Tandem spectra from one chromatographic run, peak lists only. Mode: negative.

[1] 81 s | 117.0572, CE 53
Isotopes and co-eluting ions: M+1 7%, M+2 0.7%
ion 59.0140: 3
ion 71.0505: 85
ion 117.0572: 100

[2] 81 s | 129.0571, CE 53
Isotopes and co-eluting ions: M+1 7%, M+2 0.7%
ion 70.9214: 8
ion 84.9438: 8
ion 91.9891: 10
ion 96.0404: 11
ion 129.0570: 100

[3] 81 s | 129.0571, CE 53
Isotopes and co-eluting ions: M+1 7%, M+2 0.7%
ion 58.9727: 4
ion 69.0349: 23
ion 85.0665: 100
ion 93.9446: 4
ion 129.0584: 5

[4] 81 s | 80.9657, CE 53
ion 80.9657: 100

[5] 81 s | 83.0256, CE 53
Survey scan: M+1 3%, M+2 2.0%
ion 67.2909: 2
ion 83.0256: 100

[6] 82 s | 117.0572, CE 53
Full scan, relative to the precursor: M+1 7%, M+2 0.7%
ion 62.9579: 11
ion 71.0506: 26
ion 72.0537: 100
ion 78.0648: 11
ion 89.0127: 15

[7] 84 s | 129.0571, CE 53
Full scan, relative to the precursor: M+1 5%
ion 57.4045: 51
ion 61.9884: 47
ion 62.1429: 47
ion 63.6792: 48
ion 65.5710: 43
ion 67.5302: 48
ion 91.9918: 100

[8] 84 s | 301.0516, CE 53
ion 60.3502: 47
ion 61.1501: 54
ion 68.9959: 100
ion 116.4686: 73
ion 138.2070: 76

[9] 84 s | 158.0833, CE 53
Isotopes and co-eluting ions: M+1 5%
ion 74.0250: 100
ion 89.0962: 13
ion 158.0829: 28

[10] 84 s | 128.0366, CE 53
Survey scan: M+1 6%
ion 57.9755: 23
ion 58.9961: 11
ion 91.9911: 14
ion 111.9146: 8
ion 128.0366: 100

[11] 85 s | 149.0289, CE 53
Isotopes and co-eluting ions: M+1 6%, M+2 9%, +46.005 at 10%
ion 55.4198: 23
ion 57.3657: 17
ion 61.7722: 22
ion 63.1699: 19
ion 91.9900: 100
ion 97.2732: 22
ion 99.9254: 23
ion 112.5385: 22
ion 120.9462: 23

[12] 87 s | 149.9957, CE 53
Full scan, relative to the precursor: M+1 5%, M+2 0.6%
ion 69.8143: 17
ion 75.2332: 15
ion 106.0059: 53
ion 149.9962: 100

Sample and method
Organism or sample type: Mus musculus
Instrument: Thermo Q Exactive Orbitrap
This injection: material: duodenum intestinal content; time: 4 h after injection; treatment: vehicle (saline); treatment group: Vehicle; sample source: Intestinal content; chromatography: HILIC; Merck SeQuant ZIC-HILIC (150 x 2.1 mm, 5 µm)
Study: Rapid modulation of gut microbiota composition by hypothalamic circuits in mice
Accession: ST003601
